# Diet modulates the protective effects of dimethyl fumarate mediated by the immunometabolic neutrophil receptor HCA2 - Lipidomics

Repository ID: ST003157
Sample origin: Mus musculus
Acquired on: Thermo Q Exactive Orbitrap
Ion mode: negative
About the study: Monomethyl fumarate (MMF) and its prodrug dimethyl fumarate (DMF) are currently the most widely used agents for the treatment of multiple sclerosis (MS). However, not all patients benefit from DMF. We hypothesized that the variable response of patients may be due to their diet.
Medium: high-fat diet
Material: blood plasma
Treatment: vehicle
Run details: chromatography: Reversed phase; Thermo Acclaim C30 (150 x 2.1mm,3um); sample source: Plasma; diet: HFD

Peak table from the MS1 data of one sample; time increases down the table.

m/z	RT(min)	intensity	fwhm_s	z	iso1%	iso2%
726.665	17.89	1.8e5	15	1	52	14
716.637	17.89	7.7e4	10	1	40	29
836.657	17.91	2.3e5	11	1	48	14
874.692	17.91	1.4e5	21	1	58	20
1054.744	17.91	1.1e5	10	-	-	-
963.765	17.91	7.0e4	19	1	34	-
904.645	17.91	6.2e4	10	1	57	-
1068.799	17.91	5.3e4	12	-	-	-
1062.790	17.91	4.9e4	19	1	77	-
1258.706	17.91	4.4e4	8	1	77	-
1024.766	17.91	4.3e4	19	-	-	-
1326.695	17.91	4.2e4	8	-	-	-
1190.723	17.91	3.9e4	8	1	95	-
1122.733	17.91	3.8e4	10	1	110	-
738.663	17.95	4.4e5	10	1	43	13
808.614	17.95	4.1e5	10	1	46	15
762.624	17.95	4.1e5	10	1	49	8
810.536	17.95	3.7e5	12	1	47	89
1344.274	17.95	3.4e5	8	1	91	-
708.653	17.95	2.8e5	10	1	60	28
793.554	17.95	2.8e5	12	1	52	12
1334.245	17.95	2.8e5	8	1	107	76
776.575	17.95	2.3e5	10	1	47	54
942.814	17.95	2.2e5	10	1	61	30
776.544	17.95	2.1e5	12	1	53	-
783.525	17.95	1.6e5	12	1	45	44
728.558	17.95	1.1e5	10	1	47	96
771.664	17.95	9.6e4	10	1	67	-
1064.815	17.95	9.5e4	123	-	-	-
392.390	17.95	6.9e4	10	-	-	-
902.839	17.95	5.8e4	19	-	-	-
1132.801	17.95	5.6e4	21	-	-	-
848.679	17.95	5.0e4	22	-	-	-
836.890	17.95	5.0e4	21	-	-	-
734.830	17.95	4.5e4	16	-	-	-
972.864	17.95	4.5e4	16	-	-	-
1265.982	17.95	4.0e4	14	-	-	-
1034.808	17.95	3.9e4	14	-	-	-
1200.787	17.95	3.8e4	16	-	-	-
707.615	17.95	3.5e4	10	-	-	-
1024.858	17.95	3.5e4	19	-	-	-
1004.771	18.00	1.9e5	11	1	64	28
924.709	18.00	1.5e5	18	1	57	23
1072.757	18.00	5.8e4	9	1	73	-
1074.774	18.00	5.3e4	14	1	66	-
1216.738	18.00	4.8e4	12	-	-	-
1085.784	18.02	4.5e4	16	1	86	59
890.690	18.06	1.6e5	21	1	55	19
884.723	18.06	1.4e5	12	1	66	-
974.762	18.06	4.5e4	16	1	71	73
958.678	18.06	3.4e4	18	1	60	-
887.727	18.09	1.1e5	17	1	55	17
812.658	18.09	8.8e4	11	1	52	-
1030.787	18.09	5.0e4	13	1	74	-
984.695	18.12	3.8e4	20	1	54	-
980.776	18.15	1.0e5	14	1	63	18
916.707	18.18	1.7e5	22	1	62	18
1057.770	18.21	6.3e4	12	-	-	-
1012.780	18.23	4.9e5	12	1	65	-
1080.766	18.23	1.1e5	12	1	56	-
1148.754	18.23	5.8e4	12	1	66	77
1216.740	18.23	4.5e4	12	1	75	-
1284.726	18.23	3.8e4	10	1	71	-
939.676	18.27	3.9e4	9	1	56	-
1038.794	18.30	1.3e5	19	1	74	-
650.649	18.33	5.2e5	9	1	45	10
686.626	18.33	3.1e5	9	1	47	33
713.645	18.33	2.6e5	12	1	48	15
868.745	18.33	2.4e5	9	1	59	21
885.735	18.33	7.1e4	13	1	64	-
666.645	18.33	5.7e4	15	1	48	-
858.717	18.33	5.6e4	8	-	-	-
1106.782	18.33	3.5e4	19	1	76	-
740.682	18.39	2.2e5	12	1	45	14
694.675	18.39	2.1e5	12	1	48	-
730.653	18.39	8.3e4	14	1	53	32
862.615	18.39	5.7e4	11	1	59	-
757.672	18.39	4.8e4	12	1	47	-
985.800	18.43	5.3e4	16	-	-	-
1151.821	18.46	1.2e5	13	1	73	22
724.687	18.46	4.3e4	12	-	-	-
708.655	18.50	6.1e5	10	1	49	13
662.650	18.50	3.4e5	10	1	50	11
1056.767	18.50	2.7e5	12	1	72	33
698.627	18.50	2.3e5	10	1	46	39
725.646	18.50	1.9e5	10	1	48	13
1124.754	18.50	1.4e5	12	1	66	36
1192.742	18.50	1.3e5	12	1	74	32
1011.819	18.50	1.3e5	19	1	62	-
1260.727	18.50	9.3e4	12	1	69	38
938.763	18.50	9.2e4	12	1	66	-
1328.715	18.50	7.8e4	12	1	71	35
1396.703	18.50	6.8e4	10	1	76	40
1464.690	18.50	5.5e4	10	1	68	47
1532.678	18.50	4.6e4	12	1	75	41
1037.784	18.50	4.4e4	14	-	-	-
1079.805	18.50	4.0e4	17	1	60	-
844.745	18.56	1.1e5	8	1	52	19
870.762	18.56	4.4e4	10	1	73	-
1218.752	18.56	3.9e4	31	-	-	-
1010.843	18.60	1.4e5	67	-	-	-
679.572	18.63	5.2e4	9	1	43	-
964.780	18.67	1.4e5	22	1	58	-
991.797	18.71	1.1e5	30	1	33	-
1014.795	18.75	3.8e5	46	1	76	-
1082.781	18.75	8.5e4	31	1	69	-
868.747	18.75	6.0e4	9	1	60	-
1286.741	18.75	3.5e4	46	1	69	-
814.675	18.79	3.5e4	14	1	48	-
1151.772	18.79	3.4e4	17	-	-	-
680.661	18.82	2.0e5	12	1	52	-
1032.811	18.82	6.0e4	17	1	63	-
982.792	18.82	3.5e4	12	1	58	-
505.502	18.86	1.6e5	10	-	-	-
966.789	18.86	3.6e4	27	1	69	-
1000.814	18.95	5.9e4	67	1	30	49
1008.807	18.95	5.5e4	13	1	48	-
809.854	18.95	5.2e4	112	1	48	-
738.702	18.95	5.1e4	13	1	58	-
852.820	18.95	4.4e4	64	-	-	-
758.872	18.95	3.8e4	104	-	-	-
874.868	19.00	1.9e5	82	-	-	-
942.855	19.00	1.6e5	94	-	-	-
850.823	19.00	1.2e5	83	-	-	-
722.671	19.00	1.1e5	16	1	53	-
864.839	19.00	7.7e4	86	-	-	-
986.800	19.00	7.1e4	82	-	-	-
676.665	19.00	5.5e4	13	1	46	-
1288.759	19.00	5.0e4	28	1	72	-
1054.785	19.00	4.4e4	98	-	-	-
830.842	19.00	4.0e4	90	-	-	-
904.880	19.00	3.6e4	90	-	-	-
920.808	19.00	3.5e4	86	-	-	-
916.857	19.00	3.4e4	56	-	-	-
1016.810	19.05	4.6e5	28	-	-	-
1040.809	19.05	1.9e5	15	1	64	-
1084.797	19.05	1.1e5	28	-	-	-
731.603	19.05	5.9e4	7	-	-	-
1220.771	19.05	5.8e4	28	-	-	-
1108.794	19.05	4.9e4	15	1	69	-
1356.747	19.05	4.0e4	28	1	86	-
902.726	19.05	3.6e4	28	1	64	-
676.400	19.16	1.1e5	42	1	43	29
686.429	19.16	8.8e4	42	1	42	-
648.368	19.16	8.4e4	26	1	43	32
658.397	19.16	7.1e4	23	1	38	-
704.431	19.16	6.6e4	28	1	37	36
714.460	19.16	5.0e4	45	1	44	-
820.744	19.16	5.0e4	10	-	-	-
846.759	19.21	5.1e4	13	-	-	-
1146.819	19.21	4.4e4	93	-	-	-
905.068	19.21	3.7e4	142	-	-	-
1017.813	19.25	3.2e5	28	1	63	-
1085.800	19.25	8.1e4	31	1	79	-
1152.785	19.25	6.8e4	28	1	74	55
1221.774	19.25	4.8e4	28	1	71	38
724.686	19.25	4.0e4	18	-	-	-
929.845	19.25	3.6e4	59	1	55	-
966.791	19.30	9.9e4	14	1	67	-
932.827	19.30	6.9e4	86	-	-	-
918.721	19.30	6.3e4	26	1	55	-
768.712	19.30	5.9e4	11	1	53	-
722.707	19.30	4.7e4	8	-	-	-
877.841	19.30	4.2e4	54	1	53	-
1447.967	19.30	3.7e4	19	1	88	-
1013.829	19.33	1.1e5	22	1	75	29
1081.811	19.33	3.7e4	27	1	92	-
997.832	19.33	3.4e4	75	-	-	-
1039.849	19.38	4.1e4	17	1	102	-
999.723	19.43	1.8e5	11	1	70	-
316.948	19.43	1.7e5	67	1	9	-
1019.828	19.43	1.1e5	27	1	33	-
992.809	19.43	9.6e4	17	1	72	-
988.728	19.43	6.7e4	14	1	60	-
604.873	19.43	4.0e4	65	-	-	-
582.882	19.43	3.6e4	68	-	-	-
602.915	19.48	4.8e5	64	1	12	-
578.871	19.48	2.6e5	65	1	10	30
1042.824	19.48	1.5e5	40	1	72	-
592.887	19.48	9.1e4	70	-	-	-
632.927	19.48	8.0e4	153	1	18	-
524.898	19.48	6.5e4	58	-	-	-
512.879	19.48	6.0e4	61	-	-	-
769.091	19.48	5.6e4	83	-	-	-
1110.810	19.48	4.1e4	42	1	68	-
598.855	19.48	4.0e4	77	-	-	-
626.876	19.48	4.0e4	45	-	-	-
666.843	19.48	3.7e4	78	-	-	-
656.888	19.52	7.8e5	68	1	10	4
724.876	19.52	6.3e5	94	1	14	5
792.864	19.52	4.1e5	120	1	15	-
670.904	19.52	3.6e5	68	1	11	-
738.892	19.52	3.1e5	94	1	13	-
860.852	19.52	2.9e5	83	1	18	-
806.880	19.52	2.4e5	98	1	14	-
646.859	19.52	2.3e5	70	1	9	34
928.840	19.52	2.2e5	83	-	-	-
714.847	19.52	2.0e5	126	1	12	35
996.827	19.52	1.6e5	77	-	-	-
782.835	19.52	1.5e5	119	1	17	32
